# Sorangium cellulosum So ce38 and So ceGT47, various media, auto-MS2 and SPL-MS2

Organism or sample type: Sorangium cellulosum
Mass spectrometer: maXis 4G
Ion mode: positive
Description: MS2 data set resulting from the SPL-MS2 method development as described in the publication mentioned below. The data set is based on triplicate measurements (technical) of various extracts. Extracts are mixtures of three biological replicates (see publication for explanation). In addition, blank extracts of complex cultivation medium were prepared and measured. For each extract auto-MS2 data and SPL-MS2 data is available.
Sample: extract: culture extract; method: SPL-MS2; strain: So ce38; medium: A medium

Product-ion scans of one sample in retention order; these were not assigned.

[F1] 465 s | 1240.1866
Major (30-100%): 271.1176,307.1382,321.1548,321.1906
Moderate (5-30%): 253.1071,257.1018,272.1204,275.1122,289.1278,293.1223,303.1436,322.1576,322.1941,431.1906,439.1807,467.2111,481.2267,481.2625
Minor (0-5%): 239.0910,243.0867,308.1422,403.1587,440.1840,453.1954,599.2538

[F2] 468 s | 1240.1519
Major (30-100%): 271.1173,321.1546,321.1905
Moderate (5-30%): 239.0916,253.1071,257.1016,272.1204,275.1124,289.1281,293.1223,307.1383,322.1575,322.1938,431.1904,439.1801,440.1840,467.2109,481.2275,481.2631
Minor (0-5%): 243.0861,245.1015,303.1429,308.1413

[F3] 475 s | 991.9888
Major (30-100%): 171.1378,321.1536,323.1335
Moderate (5-30%): 161.0805,189.1487,253.1060,255.0869,271.1169,272.1206,273.0969,287.1112,289.1273,303.1413,322.1568,324.1359,349.2206,415.1596,483.2044,484.2086,748.3792,829.4396,904.1172,905.4628
Minor (0-5%): 281.1754,787.4083,904.7952

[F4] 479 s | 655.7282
Major (30-100%): 171.1381,253.1068,257.1016,271.1172
Moderate (5-30%): 153.1308,161.0816,172.1419,177.0759,189.1489,190.1523,193.0858,209.0804,213.0756,221.0795,239.0920,245.1012,254.1103,258.1042,272.1208,275.1111,281.1728,289.1279,290.1298,307.1379,321.1542,349.2231
Minor (0-5%): 195.0638,240.0934

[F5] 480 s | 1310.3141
Major (30-100%): 189.1485,253.1065,271.1176,307.1389,321.1532,335.2058,349.2213,417.1742,453.1956
Moderate (5-30%): 171.1386,239.0903,254.1090,257.1014,272.1210,281.1748,289.1281,293.1221,308.1421,336.2103,350.2252,381.1543,399.1640,431.1904,454.2001,467.2103,495.2789,613.2656,655.3514

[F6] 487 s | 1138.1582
Major (30-100%): 171.1382,189.1488,253.1064,271.1179,289.1278,307.1387,321.1541,323.1325,349.2211
Moderate (5-30%): 161.0803,245.1021,257.1008,272.1200,281.1749,290.1295,308.1435,309.1174,322.1581,324.1357,335.2049,350.2259,381.1535,415.1595,417.1746,431.1894,433.1681,467.2122,469.1913

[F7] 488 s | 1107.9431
Major (30-100%): 271.1178,307.1385,321.1543,321.1900
Moderate (5-30%): 161.1171,239.0908,245.1025,253.1070,257.1011,272.1201,289.1277,303.1440,322.1575,322.1939,431.1909,467.2112
Minor (0-5%): 161.0816,308.1416,323.1590

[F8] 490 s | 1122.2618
Major (30-100%): 271.1178,307.1384,321.1541
Moderate (5-30%): 161.0814,171.1391,189.1492,239.0910,253.1065,257.1010,272.1204,275.1105,289.1281,293.1239,303.1404,308.1424,321.1900,322.1573,335.2052,337.1498,349.2216,399.1637,417.1748,431.1913,453.1968,467.2117,481.2628
Minor (0-5%): 245.1018,413.1781

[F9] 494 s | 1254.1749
Major (30-100%): 271.1169,321.1538
Moderate (5-30%): 161.1168,239.0927,253.1067,253.1439,257.1005,272.1204,275.1114,285.1349,293.1215,305.0914,307.1386,321.1905,322.1568,322.1923,413.1810,417.1747,431.1915,439.1773,453.1939,481.2257,815.4263,962.4932,1121.5599,1122.5619,1151.5720,1167.5612

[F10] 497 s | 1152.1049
Major (30-100%): 271.1169,321.1544,323.1334
Moderate (5-30%): 161.0808,171.1380,189.1488,253.1066,269.1016,273.0961,281.1742,289.1274,303.1434,307.1373,322.1578,324.1372,337.1493,349.2216,350.2264,483.2055
Minor (0-5%): 272.1205,338.1543,431.1896,447.1862,481.2280,484.2107

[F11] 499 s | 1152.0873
Major (30-100%): 271.1168,321.1539,323.1338,365.2150
Moderate (5-30%): 161.0806,171.1380,177.0763,189.1487,253.1074,255.0846,257.1016,281.1766,285.1350,287.1118,289.1274,303.1443,307.1377,322.1588,324.1364,337.1494,349.2214,350.2237,415.1588,431.1905,483.2061,917.6062,1121.5695,1122.5662

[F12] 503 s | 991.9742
Major (30-100%): 171.1385,189.1492,253.1067,271.1170,307.1382,321.1542,337.1480,349.2214
Moderate (5-30%): 161.0827,172.1421,239.0909,245.1033,254.1110,257.1026,269.0999,272.1214,281.1754,287.1114,289.1277,290.1293,308.1444,322.1559,323.1317,335.2065,338.1519,350.2240,431.1907,447.1860

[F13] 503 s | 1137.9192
Major (30-100%): 171.1383,253.1069,271.1171,307.1384,321.1536,323.1331,349.2213
Moderate (5-30%): 161.0800,189.1482,239.0922,245.0997,257.1024,272.1227,281.1751,287.1119,289.1277,308.1418,309.1169,322.1579,324.1370,335.2052,337.1477,350.2229,431.1905,433.1673,467.2126,469.1878,483.2057

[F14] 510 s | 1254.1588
Major (30-100%): 253.1074,257.1023,271.1172,307.1377,321.1533,349.2216,439.1792,453.1944
Moderate (5-30%): 171.1384,189.1484,225.0756,239.0911,243.0859,272.1215,275.1118,289.1273,293.1223,335.2061,399.1634,403.1609,417.1747,431.1897,467.2118,627.2808,991.4931,1121.5612,1122.5657,1151.5699

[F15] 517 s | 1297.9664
Major (30-100%): 271.1173,321.1543,349.2220
Moderate (5-30%): 171.1378,189.1486,239.0903,253.1066,257.1006,272.1209,281.1741,289.1275,303.1426,307.1383,322.1566,350.2248,431.1905,467.2114,481.2258,1267.6195,1295.6554
Minor (0-5%): 308.1420,335.2057,509.2914,1268.6246

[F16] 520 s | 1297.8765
Major (30-100%): 271.1177,321.1538,349.2213
Moderate (5-30%): 171.1382,189.1484,253.1064,272.1208,281.1754,289.1273,303.1438,307.1388,322.1574,323.1583,350.2241,365.2141,381.1542,431.1896,467.2122,481.2285,509.2936,627.2790,1295.6537
Minor (0-5%): 239.0903,257.1013,290.1307,399.1631,417.1750,1151.5723

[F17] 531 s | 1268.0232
Major (30-100%): 271.1178,321.1550,349.2224
Moderate (5-30%): 171.1382,189.1486,253.1068,257.1021,272.1205,275.1125,289.1281,293.1229,307.1385,322.1575,350.2252,431.1903,439.1809,467.2118,481.2271
Minor (0-5%): 239.0913,243.0863,245.1019,281.1742,335.2054,440.1838,453.1960

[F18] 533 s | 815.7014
Major (30-100%): 171.1380,253.1080,271.1183,307.1384,321.1544,349.2220,439.1810
Moderate (5-30%): 161.0806,189.1496,221.0824,245.1030,257.1035,275.1118,281.1745,289.1270,293.1230,308.1453,322.1576,335.2072,350.2258,399.1668,417.1755,431.1917,435.1839,453.1977,467.2127,481.2278,599.2547

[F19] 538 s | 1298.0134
Major (30-100%): 321.1544,337.1490
Moderate (5-30%): 171.1385,189.1488,271.1175,275.1124,293.1225,322.1577,338.1528,349.2221,350.2245,453.1956,481.2277,497.2209
Minor (0-5%): 257.1026,303.1427,509.2946,657.2946

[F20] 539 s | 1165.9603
Major (30-100%): 321.1541,337.1489,349.2220
Moderate (5-30%): 171.1384,189.1485,253.1077,269.1019,271.1173,281.1729,289.1280,301.1279,322.1570,338.1525,350.2239,481.2252,497.2217
Minor (0-5%): 323.1618,429.1718,461.2006

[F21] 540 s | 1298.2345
Major (30-100%): 321.1539,337.1485,349.2214
Moderate (5-30%): 171.1378,189.1491,257.1015,271.1173,272.1202,275.1128,281.1739,293.1223,303.1434,322.1566,338.1536,350.2245,453.1957,481.2271,497.2226,509.2940,657.2932,1165.5885,1281.6409
Minor (0-5%): 323.1590,469.1892,1135.5769,1166.5941

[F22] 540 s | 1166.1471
Major (30-100%): 189.1483,321.1543,337.1495,349.2204
Moderate (5-30%): 161.0805,171.1384,172.1406,190.1524,253.1072,257.1013,269.1007,271.1171,281.1735,287.1087,289.1270,301.1244,303.1432,322.1557,338.1506,350.2236,351.2233,413.1808,429.1681,431.1813,461.1979,481.2231,497.2227,509.2940

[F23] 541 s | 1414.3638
Major (30-100%): 271.1172,307.1393,321.1540,349.2222,467.2115
Moderate (5-30%): 189.1501,239.0908,253.1063,257.1021,272.1195,281.1732,289.1264,293.1245,308.1417,322.1570,335.2067,350.2244,399.1623,413.1787,417.1756,431.1896,435.1837,439.1781,453.1960,495.2789,599.2537,613.2697,627.2878

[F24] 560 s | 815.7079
Major (30-100%): 171.1377,253.1067,271.1172,289.1273,307.1383,321.1526
Moderate (5-30%): 161.0803,172.1409,177.0739,189.1485,209.0796,217.1062,239.0949,243.1188,245.1008,254.1105,257.1011,272.1198,281.1746,282.1791,285.1323,290.1298,335.2053,349.2204,382.1568,417.1681,431.1915

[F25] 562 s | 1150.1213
Major (30-100%): 321.1547
Moderate (5-30%): 171.1379,189.1484,271.1177,281.1742,322.1569,349.2220,350.2247
Minor (0-5%): 253.1070,289.1281,303.1436

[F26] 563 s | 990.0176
Major (30-100%): 171.1377,271.1169,321.1537
Moderate (5-30%): 161.0803,172.1425,189.1472,190.1524,253.1057,272.1194,281.1742,285.1321,289.1286,303.1431,322.1554,323.1575,331.2083,349.2224,350.2265
Minor (0-5%): 413.1774,445.2103

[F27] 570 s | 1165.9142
Major (30-100%): 321.1532,337.1485,349.2210,943.5264
Moderate (5-30%): 161.0805,171.1377,189.1488,253.1063,269.1021,271.1187,281.1731,285.1322,301.1262,303.1416,322.1572,338.1542,350.2239,429.1782,497.2206,621.2664,944.5287,945.5215
Minor (0-5%): 289.1289,323.1585

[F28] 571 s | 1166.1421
Major (30-100%): 321.1537,337.1486,349.2198
Moderate (5-30%): 171.1380,189.1488,271.1170,281.1744,285.1322,289.1275,301.1265,303.1435,322.1572,338.1513,350.2246,481.2292,497.2192,943.5266
Minor (0-5%): 161.0824,253.1080,269.1007,323.1574,944.5314,1005.5222

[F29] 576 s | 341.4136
Major (30-100%): 324.1959
Moderate (5-30%): 156.0809,158.0592,182.0950,196.1119,200.0707,201.0748,202.0857,217.0970,240.1005,264.1727,268.2059,282.1844,325.1993
Minor (0-5%): 172.0756,195.1022,214.0853,222.0902,226.1216,267.1950,280.2071,295.2151

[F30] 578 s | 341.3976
Major (30-100%): 324.1955
Moderate (5-30%): 156.0820,158.0589,196.1113,198.0907,200.0702,202.0867,208.1120,217.0966,240.1018,268.2048,282.1850,295.2171,306.1826,325.1983,326.2024
Minor (0-5%): 172.0759,182.0975,184.1117,201.0743,210.1260,264.1739,266.1895,267.1959,280.2050

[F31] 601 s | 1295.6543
Major (30-100%): 217.1801,271.1174,321.1540
Moderate (5-30%): 199.1700,253.1075,257.1032,261.0943,275.1117,289.1273,293.1258,307.1384,308.1425,309.2041,322.1565,363.2401,377.2517,417.1748,431.1880,439.1817,453.1987,481.2244,537.3221,688.4570,903.7416,1163.6096,1165.5826,1166.5908,1295.6589

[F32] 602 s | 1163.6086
Major (30-100%): 199.1694,217.1801,271.1172,321.1534
Moderate (5-30%): 181.1610,189.1484,200.1725,218.1826,245.1015,253.1068,257.1038,272.1206,289.1275,303.1424,307.1389,309.2049,322.1569,323.1590,337.1496,377.2539,378.2567,399.1621,431.1906,463.2092,467.2078,481.2256
Minor (0-5%): 161.0776,363.2382

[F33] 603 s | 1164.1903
Major (30-100%): 199.1696,271.1174,321.1539
Moderate (5-30%): 200.1721,217.1801,239.0896,245.1013,253.1066,257.1021,272.1209,289.1280,303.1435,307.1393,309.2043,322.1577,363.2378,377.2534,431.1918,467.2100,481.2275

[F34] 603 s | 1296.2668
Major (30-100%): 199.1699,217.1793,271.1178,321.1545,439.1804
Moderate (5-30%): 218.1842,239.0898,243.0867,253.1075,257.1006,272.1212,275.1123,289.1282,293.1220,303.1434,307.1377,322.1577,363.2378,377.2524,378.2558,385.1494,431.1911,440.1841,453.1963,467.2117,481.2268,537.3277,599.2532

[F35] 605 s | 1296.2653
Major (30-100%): 271.1180,307.1393,321.1536,377.2522
Moderate (5-30%): 189.1475,199.1691,217.1801,239.0922,243.0858,253.1059,257.1025,275.1135,289.1275,293.1237,303.1447,308.1416,322.1573,349.2208,363.2361,431.1902,439.1818,440.1863,467.2105,482.2327,599.2521,1149.5876,1150.5896,1163.6110

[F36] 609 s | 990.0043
Major (30-100%): 171.1380,271.1174,321.1545
Moderate (5-30%): 161.0807,172.1414,189.1486,190.1510,253.1088,272.1190,281.1732,282.1776,289.1269,303.1450,322.1577,349.2213,431.1891,941.5125,942.5161
Minor (0-5%): 187.0969,227.0939,239.0930,304.1480,350.2244,413.1778

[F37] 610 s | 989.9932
Major (30-100%): 171.1380,321.1545
Moderate (5-30%): 161.0814,172.1416,189.1486,253.1071,271.1172,272.1225,281.1759,285.1337,289.1282,303.1436,322.1577,349.2215,350.2248,431.1903,829.4390,941.5089,942.5163
Minor (0-5%): 217.1076,259.1158

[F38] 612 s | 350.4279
Major (30-100%): 221.1537
Moderate (5-30%): 147.1168,156.1048,175.1486,203.1445,204.1502,222.1562
Minor (0-5%): 148.1228

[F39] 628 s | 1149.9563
Major (30-100%): 321.1544,349.2209
Moderate (5-30%): 171.1381,189.1493,271.1180,289.1277,303.1430,322.1574,350.2235
Minor (0-5%): 253.1085,281.1741,481.2277

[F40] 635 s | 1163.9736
Major (30-100%): 199.1694,217.1797,271.1176,321.1534
Moderate (5-30%): 200.1729,218.1825,239.0914,245.1015,253.1068,254.1123,257.1009,272.1201,289.1282,303.1416,307.1379,308.1406,309.2071,322.1574,363.2355,377.2533,431.1875,467.2120
Minor (0-5%): 378.2569,399.1600,481.2258

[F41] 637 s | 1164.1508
Major (30-100%): 199.1694,217.1795,271.1171,321.1545
Moderate (5-30%): 200.1730,218.1824,245.1022,253.1077,257.1010,272.1212,289.1284,307.1386,322.1577,363.2363,377.2523,378.2550,431.1890,481.2285
Minor (0-5%): 239.0914,254.1098,290.1320,308.1417,309.2041,399.1651,413.1797,467.2117

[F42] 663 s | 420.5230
Major (30-100%): 303.2317,304.2348
Moderate (5-30%): 147.1182,175.1483,177.1264,187.1486,285.2206,320.2568
Minor (0-5%): 195.1394,267.2110,305.2357

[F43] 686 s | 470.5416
Major (30-100%): 300.1568,341.2097,452.2766
Moderate (5-30%): 342.2070

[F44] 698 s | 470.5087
Major (30-100%): 341.2085,448.3051,449.3100
Moderate (5-30%): 284.1599,319.2245,342.2121,468.2715

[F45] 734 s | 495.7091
Major (30-100%): 169.1025,171.1173,181.1014,183.1159,193.1015,195.1172,197.1324,207.1170,209.1311,211.1478,219.1159,221.1326,223.1485,225.1633,233.1323,234.1392,235.1466,237.1636,247.1494,249.1635,259.1489,261.1631,271.1455,275.1780,287.1797,307.1698,329.2260,382.2658

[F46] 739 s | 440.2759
Major (30-100%): 440.2761
Moderate (5-30%): 311.1972
Minor (0-5%): 284.1643,312.1993

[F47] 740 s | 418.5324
Major (30-100%): 289.2162
Moderate (5-30%): 147.1182,156.1037,175.1479,290.2195
Minor (0-5%): 173.1327,247.1694

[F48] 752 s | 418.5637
Major (30-100%): 289.2161
Moderate (5-30%): 147.1177,156.1021,181.1221,263.1996,271.2046,290.2206,303.2313
Minor (0-5%): 182.1273,203.1427,229.1591,233.1553,247.1724

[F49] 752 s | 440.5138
Major (30-100%): 311.1987
Moderate (5-30%): 289.2171

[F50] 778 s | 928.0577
Major (30-100%): 303.2315,317.2467,335.2576,336.2612,464.3363
Moderate (5-30%): 147.1171,156.1032,169.1221,175.1488,177.1642,195.1383,213.1496,229.1964,252.1960,267.2090,277.2152,285.2223,304.2313,306.2418,307.2454,318.2507,319.2511,432.3114,446.3265,465.3384,468.2704,486.3193,487.3211

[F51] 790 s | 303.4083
Major (30-100%): 161.1329,173.1330,175.1480
